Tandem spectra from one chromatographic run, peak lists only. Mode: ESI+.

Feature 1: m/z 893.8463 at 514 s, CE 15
[70.065, 468]
[84.081, 632]
[86.097, 537]
[120.081, 784]
[663.790, 577]
[717.425, 462]
[733.341, 876]
[752.845, 415]
[761.360, 404]
[812.446, 435]
[812.680, 477]
[817.051, 530]
[853.799, 993]
[855.924, 652]
[856.535, 1000]
[864.234, 701]
[872.017, 484]
[879.954, 628]
[881.722, 407]
[882.900, 512]
[884.507, 576]
[885.263, 476]
[889.370, 501]
[890.146, 462]
[890.904, 681]
[891.659, 791]
[891.780, 603]
[891.907, 463]

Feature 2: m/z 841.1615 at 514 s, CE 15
[70.066, 419]
[84.080, 837]
[86.096, 464]
[120.081, 618]
[129.102, 930]
[159.091, 413]
[685.035, 459]
[715.387, 422]
[717.008, 553]
[737.488, 453]
[754.072, 468]
[755.363, 408]
[766.572, 685]
[770.523, 584]
[797.908, 617]
[801.505, 804]
[803.064, 454]
[803.075, 1000]
[808.107, 473]
[815.665, 409]
[818.434, 431]
[825.607, 414]
[828.499, 414]
[828.785, 528]
[832.860, 512]
[834.820, 396]
[836.314, 484]
[837.090, 768]

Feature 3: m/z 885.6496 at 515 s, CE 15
[86.096, 523]
[110.070, 303]
[129.101, 523]
[136.076, 424]
[700.423, 438]
[716.106, 318]
[721.110, 325]
[758.896, 306]
[762.059, 469]
[762.996, 317]
[764.509, 491]
[797.664, 442]
[822.932, 702]
[823.545, 549]
[826.155, 344]
[829.408, 543]
[833.566, 341]
[838.703, 301]
[848.679, 304]
[849.831, 313]
[852.510, 293]
[855.578, 312]
[856.342, 316]
[856.838, 421]
[873.430, 328]
[874.758, 312]
[875.567, 1000]
[875.935, 357]

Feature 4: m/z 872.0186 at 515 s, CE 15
[120.081, 574]
[668.424, 672]
[692.668, 530]
[706.606, 440]
[738.979, 390]
[745.630, 381]
[769.420, 424]
[786.458, 510]
[793.015, 696]
[805.044, 426]
[810.507, 558]
[814.627, 402]
[814.815, 370]
[815.953, 1000]
[825.356, 525]
[826.029, 443]
[827.652, 450]
[831.415, 475]
[834.116, 351]
[836.417, 479]
[840.003, 456]
[841.379, 355]
[852.056, 426]
[855.321, 798]
[855.542, 447]
[862.205, 496]
[867.933, 447]
[869.875, 665]

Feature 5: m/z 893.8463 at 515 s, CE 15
[84.045, 358]
[84.081, 307]
[120.080, 528]
[129.101, 542]
[136.076, 409]
[717.931, 445]
[736.242, 302]
[749.772, 585]
[803.758, 402]
[829.211, 676]
[833.394, 866]
[839.463, 417]
[839.801, 440]
[839.864, 427]
[847.056, 302]
[865.082, 343]
[872.711, 304]
[877.417, 353]
[882.453, 444]
[886.261, 634]
[887.083, 391]
[890.211, 499]
[890.694, 374]
[891.072, 620]
[891.453, 414]
[891.889, 346]
[892.148, 424]
[893.838, 1000]

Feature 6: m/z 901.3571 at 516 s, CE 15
[90.900, 610]
[96.028, 487]
[124.978, 580]
[216.250, 760]
[631.025, 583]
[762.036, 789]
[787.145, 853]
[796.850, 676]
[805.343, 651]
[807.830, 733]
[808.753, 782]
[812.145, 682]
[816.711, 510]
[824.254, 649]
[826.754, 760]
[839.527, 546]
[841.245, 499]
[846.458, 819]
[854.789, 547]
[856.921, 779]
[870.948, 1000]
[872.794, 820]
[876.401, 596]
[882.646, 578]
[884.150, 602]
[886.244, 822]
[893.520, 526]
[897.770, 554]

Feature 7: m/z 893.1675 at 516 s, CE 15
[120.080, 937]
[129.102, 1000]
[136.075, 676]
[717.424, 782]
[717.930, 596]
[750.853, 757]
[788.193, 589]
[801.312, 782]
[814.803, 620]
[825.001, 694]
[826.634, 715]
[834.445, 559]
[843.378, 681]
[848.144, 961]
[848.328, 841]
[852.497, 602]
[856.769, 707]
[859.441, 589]
[871.452, 908]
[874.507, 572]
[874.620, 572]
[882.217, 690]
[882.890, 635]
[883.083, 612]
[883.323, 764]
[884.405, 585]
[890.462, 874]
[891.662, 980]

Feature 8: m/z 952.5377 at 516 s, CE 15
[120.080, 436]
[129.101, 790]
[136.076, 397]
[692.161, 425]
[808.338, 394]
[812.798, 607]
[818.172, 443]
[824.486, 519]
[840.928, 491]
[840.966, 640]
[841.145, 437]
[866.008, 455]
[873.539, 858]
[878.451, 936]
[882.819, 402]
[892.068, 684]
[898.671, 419]
[899.347, 660]
[902.994, 1000]
[912.085, 588]
[929.025, 780]
[931.425, 397]
[931.767, 397]
[931.848, 500]
[932.028, 449]
[942.368, 423]
[944.691, 441]
[949.751, 845]

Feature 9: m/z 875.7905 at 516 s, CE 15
[84.081, 397]
[136.075, 476]
[712.962, 679]
[733.564, 364]
[733.703, 380]
[734.005, 470]
[788.924, 492]
[790.075, 610]
[794.677, 408]
[794.970, 695]
[808.670, 419]
[810.594, 365]
[822.001, 795]
[826.942, 399]
[827.181, 426]
[834.009, 405]
[841.733, 430]
[842.812, 850]
[845.470, 847]
[848.169, 391]
[850.490, 522]
[850.849, 1000]
[851.833, 483]
[852.210, 355]
[856.275, 561]
[868.067, 506]
[868.145, 579]
[872.472, 378]

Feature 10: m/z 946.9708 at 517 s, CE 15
[86.097, 432]
[120.081, 473]
[129.102, 645]
[719.938, 403]
[751.662, 627]
[755.552, 481]
[794.172, 385]
[813.416, 1000]
[852.681, 549]
[853.959, 458]
[856.657, 420]
[869.051, 464]
[878.280, 791]
[878.902, 376]
[884.952, 526]
[890.842, 388]
[906.058, 412]
[921.966, 561]
[923.128, 700]
[927.948, 538]
[930.931, 596]
[931.866, 839]
[934.293, 678]
[934.482, 408]
[938.944, 519]
[939.817, 664]
[941.650, 486]
[946.981, 444]

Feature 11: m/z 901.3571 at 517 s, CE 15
[120.080, 492]
[129.103, 466]
[614.038, 452]
[686.359, 549]
[714.259, 895]
[727.556, 466]
[754.665, 692]
[796.225, 485]
[804.597, 673]
[805.872, 514]
[812.308, 620]
[821.083, 485]
[831.629, 1000]
[838.627, 848]
[861.276, 700]
[861.938, 585]
[868.291, 600]
[868.312, 506]
[869.532, 522]
[870.674, 485]
[872.649, 457]
[875.793, 714]
[877.467, 953]
[880.187, 496]
[881.285, 510]
[887.477, 901]
[888.797, 545]
[894.378, 471]

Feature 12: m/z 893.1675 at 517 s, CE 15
[84.081, 393]
[86.096, 625]
[120.081, 620]
[129.102, 581]
[678.144, 414]
[791.049, 385]
[805.040, 312]
[824.496, 357]
[825.002, 484]
[833.545, 535]
[836.574, 346]
[840.606, 361]
[846.094, 428]
[856.728, 335]
[865.171, 339]
[865.890, 930]
[868.112, 1000]
[875.263, 331]
[877.538, 325]
[880.326, 536]
[883.192, 349]
[884.840, 348]
[885.385, 816]
[887.539, 395]
[889.265, 492]
[889.906, 324]
[890.152, 322]
[890.980, 465]

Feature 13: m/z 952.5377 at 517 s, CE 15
[84.081, 467]
[86.097, 325]
[120.082, 379]
[129.103, 378]
[698.250, 476]
[804.776, 613]
[807.193, 410]
[821.602, 343]
[837.278, 354]
[846.017, 366]
[867.863, 340]
[868.596, 339]
[887.195, 309]
[904.319, 338]
[907.335, 478]
[914.216, 455]
[926.579, 356]
[929.482, 1000]
[940.768, 396]
[940.944, 347]
[941.045, 326]
[945.306, 477]
[947.146, 554]
[947.321, 609]
[948.439, 302]
[948.806, 648]
[949.684, 354]
[950.250, 754]

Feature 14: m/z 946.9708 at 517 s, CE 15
[120.080, 586]
[129.103, 447]
[784.294, 408]
[795.870, 644]
[800.174, 531]
[808.995, 761]
[814.031, 770]
[848.666, 417]
[850.602, 381]
[855.109, 351]
[858.154, 892]
[863.803, 576]
[866.201, 377]
[874.616, 372]
[879.412, 380]
[888.890, 429]
[905.366, 551]
[907.115, 455]
[919.474, 672]
[923.421, 383]
[923.650, 352]
[927.277, 485]
[933.122, 455]
[937.550, 1000]
[938.173, 446]
[938.799, 405]
[939.425, 459]
[944.788, 562]

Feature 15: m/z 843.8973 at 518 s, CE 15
[53.048, 429]
[54.011, 561]
[65.977, 439]
[67.091, 839]
[90.958, 497]
[92.898, 539]
[110.944, 431]
[133.042, 620]
[136.076, 498]
[145.058, 496]
[161.204, 534]
[375.336, 635]
[723.953, 561]
[763.382, 520]
[764.717, 649]
[770.238, 618]
[780.716, 806]
[793.196, 757]
[802.353, 1000]
[806.340, 447]
[817.139, 685]
[824.856, 453]
[828.929, 892]
[829.087, 619]
[830.081, 544]
[830.642, 450]
[841.209, 463]
[841.855, 534]

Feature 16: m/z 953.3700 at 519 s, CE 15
[129.102, 631]
[283.929, 660]
[792.341, 418]
[804.907, 706]
[821.095, 519]
[824.697, 511]
[827.419, 441]
[838.156, 491]
[844.377, 415]
[877.456, 1000]
[880.914, 529]
[895.284, 612]
[896.915, 799]
[899.583, 593]
[909.927, 548]
[927.082, 535]
[933.477, 519]
[935.000, 759]
[938.290, 508]
[940.238, 610]
[940.977, 551]
[943.154, 461]
[943.252, 553]
[946.189, 426]
[948.871, 581]
[949.287, 688]
[951.200, 575]
[951.413, 415]

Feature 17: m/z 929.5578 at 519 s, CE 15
[120.080, 511]
[129.102, 768]
[136.074, 377]
[684.143, 634]
[741.829, 365]
[742.224, 533]
[790.526, 658]
[793.243, 472]
[797.561, 475]
[801.300, 429]
[802.112, 489]
[819.645, 392]
[839.365, 642]
[859.319, 399]
[867.656, 500]
[868.100, 415]
[876.634, 377]
[885.864, 1000]
[897.876, 365]
[899.800, 345]
[907.266, 779]
[914.486, 442]
[920.934, 914]
[921.260, 398]
[922.205, 368]
[923.680, 465]
[924.662, 356]
[927.713, 781]

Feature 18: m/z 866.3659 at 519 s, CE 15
[120.080, 337]
[129.102, 395]
[682.981, 361]
[705.248, 583]
[713.890, 420]
[740.228, 381]
[743.258, 324]
[767.191, 363]
[791.144, 424]
[794.330, 313]
[798.345, 320]
[806.719, 394]
[814.136, 378]
[819.680, 350]
[834.249, 1000]
[834.635, 521]
[835.746, 450]
[839.372, 524]
[842.256, 418]
[852.686, 317]
[853.435, 318]
[854.482, 363]
[856.393, 346]
[860.007, 716]
[860.936, 354]
[861.242, 731]
[862.731, 609]
[864.695, 312]

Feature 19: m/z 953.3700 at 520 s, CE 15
[86.096, 247]
[120.080, 233]
[129.102, 383]
[715.860, 325]
[720.883, 293]
[782.971, 232]
[835.132, 265]
[843.770, 395]
[866.236, 279]
[867.790, 227]
[868.582, 313]
[890.508, 496]
[895.502, 351]
[904.298, 447]
[909.552, 257]
[920.350, 451]
[923.851, 247]
[929.337, 292]
[939.416, 264]
[943.509, 267]
[946.357, 248]
[950.070, 569]
[950.381, 254]
[950.892, 408]
[951.471, 353]
[951.619, 236]
[951.810, 658]
[953.366, 1000]

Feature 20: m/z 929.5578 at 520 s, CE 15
[70.065, 335]
[136.075, 416]
[630.551, 334]
[691.585, 351]
[776.094, 343]
[787.369, 376]
[799.556, 583]
[815.817, 418]
[820.957, 612]
[821.721, 685]
[851.989, 359]
[853.982, 535]
[855.179, 330]
[869.052, 393]
[869.536, 388]
[880.033, 1000]
[881.942, 441]
[889.285, 325]
[890.678, 589]
[895.731, 611]
[898.041, 597]
[909.288, 384]
[919.509, 624]
[921.529, 734]
[923.931, 403]
[926.306, 386]
[927.230, 343]
[927.882, 778]

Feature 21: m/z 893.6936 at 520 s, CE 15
[69.086, 640]
[80.928, 571]
[93.946, 849]
[95.122, 670]
[109.087, 581]
[581.319, 658]
[762.968, 903]
[780.714, 1000]
[794.573, 620]
[805.035, 779]
[819.504, 648]
[835.821, 622]
[839.507, 964]
[839.638, 705]
[842.263, 731]
[843.011, 809]
[845.010, 772]
[845.913, 613]
[850.067, 708]
[858.070, 734]
[861.518, 638]
[870.273, 851]
[874.064, 572]
[876.181, 809]
[885.745, 715]
[887.403, 722]
[889.207, 775]
[891.151, 677]

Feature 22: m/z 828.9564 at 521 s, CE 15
[70.065, 447]
[86.096, 759]
[110.070, 694]
[120.080, 598]
[129.102, 799]
[159.091, 406]
[694.145, 404]
[724.511, 386]
[748.372, 479]
[751.934, 504]
[755.452, 699]
[755.868, 912]
[757.159, 429]
[779.155, 564]
[779.280, 1000]
[786.703, 376]
[787.385, 389]
[788.226, 452]
[792.163, 399]
[795.205, 496]
[798.162, 464]
[809.748, 374]
[809.949, 434]
[810.514, 553]
[820.825, 416]
[823.430, 469]
[823.708, 424]
[828.944, 590]

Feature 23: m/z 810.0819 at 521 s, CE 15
[84.081, 535]
[86.096, 537]
[120.080, 751]
[143.981, 591]
[651.233, 524]
[651.885, 653]
[702.231, 544]
[704.373, 535]
[705.263, 828]
[718.172, 771]
[732.369, 739]
[733.002, 584]
[733.383, 685]
[759.402, 569]
[761.450, 894]
[765.400, 828]
[766.937, 1000]
[770.012, 512]
[771.705, 520]
[774.546, 786]
[779.612, 571]
[780.213, 623]
[794.238, 635]
[798.965, 507]
[801.912, 527]
[803.058, 569]
[807.358, 938]
[808.065, 862]

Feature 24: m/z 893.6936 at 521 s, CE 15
[86.097, 500]
[120.081, 876]
[129.102, 585]
[716.693, 687]
[717.427, 593]
[746.496, 606]
[782.828, 586]
[792.651, 658]
[797.817, 458]
[798.274, 1000]
[808.704, 440]
[837.604, 616]
[849.566, 503]
[850.456, 485]
[857.145, 556]
[858.019, 510]
[865.134, 524]
[874.461, 435]
[876.330, 509]
[879.353, 492]
[881.215, 653]
[883.026, 493]
[885.277, 460]
[887.871, 443]
[889.674, 527]
[889.963, 426]
[891.461, 839]
[891.719, 805]

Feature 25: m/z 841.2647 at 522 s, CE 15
[84.081, 760]
[86.097, 688]
[120.082, 887]
[129.103, 1000]
[136.076, 341]
[242.091, 396]
[575.365, 337]
[712.888, 321]
[723.295, 456]
[729.304, 367]
[732.805, 315]
[733.980, 424]
[738.141, 407]
[750.091, 382]
[754.333, 331]
[756.033, 357]
[773.964, 340]
[786.005, 311]
[816.781, 523]
[817.852, 369]
[822.352, 475]
[822.375, 438]
[822.728, 406]
[824.075, 449]
[824.495, 470]
[826.076, 813]
[827.545, 349]
[834.774, 377]

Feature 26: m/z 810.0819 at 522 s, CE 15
[84.080, 669]
[86.096, 789]
[120.081, 631]
[129.102, 507]
[136.072, 397]
[180.786, 966]
[187.146, 454]
[226.119, 403]
[240.990, 687]
[527.526, 371]
[653.126, 480]
[696.560, 390]
[705.137, 685]
[708.924, 371]
[733.316, 486]
[750.876, 601]
[751.478, 623]
[754.174, 360]
[759.724, 360]
[766.271, 371]
[766.847, 1000]
[775.940, 392]
[778.093, 354]
[786.554, 396]
[792.099, 367]
[802.114, 356]
[803.113, 367]
[805.271, 377]

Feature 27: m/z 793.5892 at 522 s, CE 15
[70.065, 402]
[84.081, 787]
[86.097, 794]
[120.081, 621]
[126.055, 350]
[129.102, 1000]
[136.075, 654]
[159.091, 475]
[676.768, 413]
[687.694, 443]
[693.711, 362]
[709.169, 921]
[727.130, 541]
[761.306, 433]
[765.457, 389]
[766.574, 557]
[767.429, 409]
[770.297, 466]
[772.532, 406]
[773.742, 477]
[773.957, 335]
[774.047, 934]
[777.511, 381]
[777.592, 470]
[779.842, 491]
[788.307, 371]
[791.155, 471]
[791.307, 725]

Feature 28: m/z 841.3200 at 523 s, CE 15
[50.905, 946]
[52.922, 913]
[54.008, 527]
[64.074, 482]
[75.005, 477]
[86.096, 491]
[115.976, 549]
[121.839, 701]
[129.102, 825]
[181.050, 602]
[189.138, 475]
[725.876, 981]
[755.436, 498]
[768.393, 898]
[771.793, 581]
[779.072, 966]
[791.928, 838]
[793.653, 679]
[804.945, 689]
[810.362, 1000]
[810.865, 521]
[820.362, 546]
[826.463, 620]
[830.320, 473]
[831.592, 789]
[832.280, 971]
[832.952, 492]
[834.209, 748]

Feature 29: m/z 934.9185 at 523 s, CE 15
[86.096, 751]
[136.076, 556]
[569.697, 513]
[747.777, 727]
[776.536, 558]
[780.480, 973]
[793.123, 634]
[802.128, 790]
[810.334, 631]
[817.912, 601]
[826.810, 644]
[857.429, 604]
[859.642, 940]
[876.830, 833]
[880.462, 496]
[893.489, 596]
[894.814, 675]
[904.447, 806]
[909.229, 684]
[912.272, 1000]
[919.381, 726]
[919.565, 696]
[920.738, 741]
[924.313, 529]
[926.414, 660]
[926.650, 563]
[927.855, 679]
[933.031, 529]

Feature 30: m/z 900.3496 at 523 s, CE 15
[86.097, 443]
[120.080, 629]
[136.076, 432]
[644.572, 488]
[726.078, 588]
[739.736, 512]
[744.677, 563]
[778.507, 641]
[784.046, 422]
[787.402, 437]
[813.135, 463]
[815.218, 826]
[824.172, 474]
[833.138, 419]
[840.248, 471]
[854.952, 628]
[858.570, 1000]
[861.243, 635]
[864.797, 483]
[868.821, 504]
[870.436, 836]
[873.983, 874]
[879.331, 755]
[888.499, 420]
[890.587, 419]
[892.664, 835]
[894.915, 454]
[898.617, 686]

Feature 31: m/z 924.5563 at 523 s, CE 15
[86.096, 549]
[120.082, 589]
[129.103, 571]
[705.361, 488]
[706.511, 628]
[711.906, 705]
[726.360, 536]
[753.547, 517]
[761.934, 533]
[779.823, 525]
[795.606, 499]
[800.459, 562]
[812.854, 538]
[820.150, 547]
[825.550, 510]
[831.482, 948]
[834.909, 755]
[863.332, 616]
[883.249, 870]
[898.531, 541]
[907.374, 966]
[908.168, 789]
[914.755, 708]
[915.665, 1000]
[917.105, 736]
[919.683, 489]
[921.964, 657]
[922.982, 620]

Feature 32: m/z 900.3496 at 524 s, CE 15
[70.064, 529]
[86.097, 437]
[120.080, 633]
[129.101, 384]
[729.230, 475]
[751.423, 406]
[755.521, 556]
[756.628, 398]
[761.800, 596]
[778.549, 421]
[788.354, 469]
[789.304, 657]
[809.484, 375]
[809.590, 565]
[834.381, 886]
[836.858, 591]
[842.558, 485]
[845.104, 531]
[849.444, 427]
[872.177, 513]
[873.817, 926]
[893.659, 777]
[895.208, 979]
[895.429, 401]
[896.129, 705]
[898.068, 393]
[898.548, 802]
[898.841, 1000]

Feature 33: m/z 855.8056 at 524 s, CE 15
[86.096, 380]
[92.915, 1000]
[120.079, 359]
[129.103, 334]
[665.601, 242]
[689.019, 232]
[745.401, 236]
[753.188, 323]
[753.882, 224]
[755.173, 247]
[759.254, 226]
[773.229, 329]
[791.574, 271]
[809.258, 340]
[810.488, 368]
[814.168, 252]
[820.569, 269]
[822.325, 349]
[829.647, 483]
[830.647, 239]
[831.247, 259]
[840.718, 457]
[845.180, 500]
[847.883, 284]
[849.128, 697]
[849.787, 242]
[850.869, 513]
[853.944, 244]

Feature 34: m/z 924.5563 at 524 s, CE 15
[120.080, 235]
[129.101, 240]
[314.252, 497]
[717.868, 292]
[761.216, 203]
[777.358, 1000]
[780.902, 396]
[786.802, 203]
[801.065, 512]
[808.426, 199]
[825.325, 321]
[832.811, 210]
[848.384, 290]
[851.305, 222]
[852.037, 390]
[862.838, 203]
[868.380, 242]
[870.349, 217]
[872.444, 386]
[880.596, 322]
[884.852, 253]
[888.787, 251]
[904.919, 254]
[912.191, 228]
[913.650, 329]
[918.660, 458]
[919.318, 202]
[921.493, 274]

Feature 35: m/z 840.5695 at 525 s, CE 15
[55.942, 554]
[58.090, 736]
[60.914, 649]
[62.064, 507]
[65.996, 509]
[82.978, 479]
[85.064, 558]
[86.096, 477]
[129.101, 698]
[136.077, 701]
[236.021, 471]
[264.818, 772]
[683.671, 689]
[707.277, 458]
[752.243, 812]
[763.038, 979]
[770.171, 496]
[772.620, 506]
[778.747, 557]
[788.814, 1000]
[789.784, 557]
[816.657, 504]
[821.270, 657]
[824.773, 777]
[825.004, 478]
[833.226, 749]
[838.420, 490]
[838.984, 459]

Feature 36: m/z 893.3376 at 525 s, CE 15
[84.081, 477]
[86.097, 560]
[120.081, 512]
[136.076, 517]
[779.847, 471]
[785.668, 480]
[821.786, 595]
[822.377, 740]
[843.173, 551]
[853.218, 1000]
[855.681, 530]
[862.715, 473]
[863.869, 529]
[875.153, 827]
[875.599, 564]
[878.173, 532]
[881.369, 501]
[882.721, 480]
[883.070, 497]
[884.116, 486]
[885.388, 495]
[886.824, 860]
[888.184, 521]
[889.304, 727]
[890.019, 542]
[890.543, 997]
[890.583, 526]
[891.646, 809]

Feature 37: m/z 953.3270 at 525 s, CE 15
[84.081, 593]
[86.096, 607]
[129.101, 611]
[168.080, 978]
[189.968, 539]
[759.198, 537]
[783.244, 665]
[803.549, 750]
[824.488, 715]
[840.365, 603]
[872.168, 804]
[873.650, 561]
[878.086, 753]
[888.457, 696]
[897.433, 1000]
[900.668, 539]
[926.239, 899]
[927.668, 759]
[937.465, 701]
[940.662, 539]
[942.203, 583]
[943.345, 664]
[945.249, 610]
[948.656, 561]
[949.732, 554]
[949.818, 558]
[950.386, 542]
[950.895, 622]

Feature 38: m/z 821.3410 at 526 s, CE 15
[84.080, 672]
[86.096, 507]
[120.080, 878]
[136.075, 472]
[212.788, 522]
[216.178, 501]
[280.741, 495]
[650.808, 385]
[677.450, 1000]
[698.690, 530]
[706.389, 473]
[706.692, 770]
[716.716, 556]
[717.247, 534]
[731.229, 379]
[733.093, 609]
[738.569, 409]
[760.465, 776]
[772.565, 379]
[778.210, 521]
[779.316, 401]
[783.719, 697]
[789.711, 499]
[797.115, 613]
[798.687, 466]
[815.257, 367]
[816.226, 475]
[819.054, 422]

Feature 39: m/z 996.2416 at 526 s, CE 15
[129.102, 372]
[173.879, 654]
[679.530, 368]
[735.620, 372]
[753.761, 436]
[824.248, 382]
[876.420, 383]
[885.243, 407]
[898.671, 423]
[899.410, 371]
[904.276, 387]
[922.886, 465]
[923.126, 464]
[924.388, 507]
[935.462, 584]
[941.780, 372]
[941.880, 791]
[943.844, 607]
[947.732, 613]
[952.422, 386]
[956.799, 416]
[972.487, 479]
[983.048, 401]
[988.047, 573]
[989.190, 376]
[992.076, 1000]
[993.583, 491]
[994.605, 621]

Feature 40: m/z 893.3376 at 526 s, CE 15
[84.081, 822]
[86.096, 984]
[120.080, 808]
[129.102, 966]
[136.075, 461]
[631.397, 492]
[717.424, 671]
[731.636, 576]
[777.221, 483]
[778.052, 538]
[779.224, 790]
[807.971, 1000]
[812.942, 449]
[824.491, 537]
[838.264, 545]
[847.194, 489]
[864.676, 467]
[875.961, 736]
[879.535, 514]
[879.817, 905]
[880.943, 583]
[884.209, 511]
[884.840, 569]
[887.684, 621]
[890.388, 557]
[891.157, 548]
[891.580, 524]
[891.722, 548]

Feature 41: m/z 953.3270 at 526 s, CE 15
[717.928, 496]
[811.422, 488]
[814.086, 488]
[824.790, 486]
[851.945, 429]
[854.492, 452]
[863.715, 696]
[879.666, 485]
[879.958, 670]
[894.747, 581]
[900.144, 431]
[918.547, 495]
[927.043, 471]
[937.635, 413]
[938.044, 735]
[940.492, 554]
[940.849, 429]
[941.257, 509]
[943.909, 740]
[944.036, 460]
[945.535, 479]
[946.516, 424]
[948.050, 529]
[948.817, 404]
[949.000, 500]
[949.600, 1000]
[949.753, 406]
[951.701, 419]

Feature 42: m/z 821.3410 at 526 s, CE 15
[84.081, 374]
[86.096, 614]
[110.072, 489]
[120.079, 470]
[129.101, 668]
[680.349, 399]
[716.217, 816]
[716.870, 364]
[716.919, 463]
[731.140, 535]
[734.259, 363]
[757.767, 570]
[774.669, 608]
[777.660, 367]
[778.828, 866]
[779.791, 1000]
[780.061, 486]
[782.967, 367]
[786.634, 377]
[789.871, 407]
[797.624, 417]
[811.050, 444]
[811.248, 564]
[813.759, 486]
[813.777, 668]
[814.550, 497]
[815.874, 353]
[816.238, 500]

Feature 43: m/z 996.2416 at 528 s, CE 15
[729.958, 312]
[780.324, 333]
[787.501, 347]
[796.523, 312]
[836.989, 289]
[842.298, 311]
[851.484, 305]
[883.080, 278]
[891.878, 475]
[899.251, 385]
[902.264, 490]
[904.668, 408]
[916.327, 640]
[919.022, 635]
[925.330, 431]
[940.472, 497]
[958.025, 364]
[962.733, 913]
[968.283, 377]
[973.534, 967]
[975.170, 376]
[989.810, 389]
[990.384, 397]
[990.822, 518]
[991.493, 1000]
[991.581, 372]
[992.260, 295]
[993.979, 966]

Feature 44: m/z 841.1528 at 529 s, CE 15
[52.948, 590]
[53.071, 497]
[53.995, 641]
[54.025, 653]
[54.892, 709]
[58.891, 792]
[68.883, 685]
[72.990, 618]
[74.077, 964]
[76.098, 801]
[84.081, 447]
[109.925, 606]
[124.088, 665]
[129.102, 718]
[144.081, 806]
[225.181, 738]
[725.842, 430]
[741.441, 649]
[768.063, 574]
[769.963, 465]
[793.511, 773]
[795.209, 438]
[798.578, 497]
[814.339, 901]
[815.980, 462]
[823.645, 1000]
[834.719, 433]
[834.764, 661]

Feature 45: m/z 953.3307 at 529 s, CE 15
[129.102, 269]
[258.103, 241]
[715.305, 485]
[732.612, 334]
[808.503, 438]
[818.165, 283]
[838.938, 275]
[867.202, 1000]
[876.509, 306]
[888.417, 295]
[893.307, 585]
[898.671, 339]
[902.438, 344]
[907.945, 294]
[910.786, 339]
[919.948, 385]
[920.579, 324]
[927.942, 385]
[932.069, 353]
[935.143, 385]
[939.552, 325]
[940.178, 283]
[941.252, 301]
[941.442, 334]
[941.884, 324]
[943.365, 291]
[947.135, 309]
[949.014, 284]

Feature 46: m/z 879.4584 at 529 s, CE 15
[86.096, 667]
[110.071, 434]
[120.081, 393]
[129.101, 439]
[708.593, 342]
[725.858, 442]
[788.139, 456]
[793.018, 355]
[800.883, 678]
[808.754, 349]
[812.204, 628]
[821.909, 543]
[827.883, 729]
[829.777, 355]
[838.994, 351]
[841.328, 494]
[842.684, 594]
[849.509, 1000]
[850.370, 384]
[855.026, 480]
[857.663, 622]
[858.427, 387]
[859.971, 768]
[860.306, 490]
[861.524, 700]
[863.487, 389]
[868.570, 543]
[873.436, 348]

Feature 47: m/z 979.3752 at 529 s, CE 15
[86.097, 613]
[825.527, 519]
[847.411, 426]
[853.212, 676]
[863.922, 404]
[864.802, 1000]
[866.497, 562]
[867.949, 672]
[872.221, 442]
[875.735, 415]
[886.174, 466]
[896.871, 588]
[905.694, 569]
[909.142, 506]
[909.262, 602]
[911.075, 459]
[918.345, 412]
[940.329, 618]
[944.407, 414]
[948.263, 544]
[950.819, 444]
[961.519, 553]
[962.289, 385]
[962.402, 536]
[973.067, 605]
[974.088, 445]
[975.571, 423]
[977.003, 580]

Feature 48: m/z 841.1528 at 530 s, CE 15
[84.044, 572]
[84.080, 847]
[86.096, 737]
[120.079, 860]
[129.101, 560]
[136.075, 513]
[699.729, 697]
[712.642, 526]
[717.430, 715]
[740.786, 521]
[741.396, 493]
[754.045, 530]
[755.633, 631]
[793.295, 530]
[806.554, 766]
[810.266, 1000]
[822.543, 515]
[823.658, 639]
[828.961, 804]
[830.458, 586]
[831.421, 517]
[833.062, 788]
[834.333, 481]
[837.810, 502]
[838.202, 595]
[839.054, 550]
[839.308, 595]
[839.481, 955]

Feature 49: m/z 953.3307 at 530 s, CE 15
[120.081, 487]
[129.103, 537]
[604.640, 526]
[734.721, 586]
[785.276, 617]
[786.146, 517]
[793.979, 510]
[798.232, 529]
[802.643, 1000]
[838.098, 491]
[851.712, 489]
[868.695, 672]
[880.673, 652]
[897.883, 487]
[906.390, 603]
[918.804, 470]
[922.438, 685]
[923.154, 718]
[926.791, 573]
[937.020, 617]
[938.934, 609]
[940.287, 614]
[949.832, 489]
[949.875, 470]
[950.667, 589]
[950.994, 640]
[951.539, 615]
[951.775, 867]

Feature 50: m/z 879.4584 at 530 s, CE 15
[120.080, 759]
[129.101, 486]
[136.075, 526]
[648.494, 479]
[738.768, 612]
[752.396, 543]
[759.545, 464]
[760.712, 579]
[774.253, 413]
[781.775, 616]
[795.356, 486]
[805.901, 488]
[812.243, 461]
[816.662, 653]
[820.427, 568]
[834.206, 435]
[836.485, 718]
[839.715, 568]
[844.880, 421]
[847.622, 423]
[849.448, 414]
[859.947, 446]
[862.623, 523]
[863.066, 1000]
[864.383, 463]
[867.199, 585]
[868.656, 562]
[876.013, 782]

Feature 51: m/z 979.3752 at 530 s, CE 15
[129.101, 583]
[570.869, 459]
[781.409, 454]
[798.094, 503]
[825.495, 938]
[830.038, 523]
[879.567, 734]
[883.449, 852]
[891.342, 1000]
[893.875, 818]
[905.159, 524]
[906.865, 480]
[910.168, 668]
[919.407, 471]
[923.766, 537]
[931.837, 683]
[937.327, 507]
[939.798, 734]
[941.827, 478]
[950.936, 455]
[952.791, 478]
[953.362, 734]
[953.723, 901]
[955.089, 706]
[957.561, 531]
[966.147, 525]
[967.844, 507]
[976.566, 575]

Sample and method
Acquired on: Waters SYNAPT G2-S
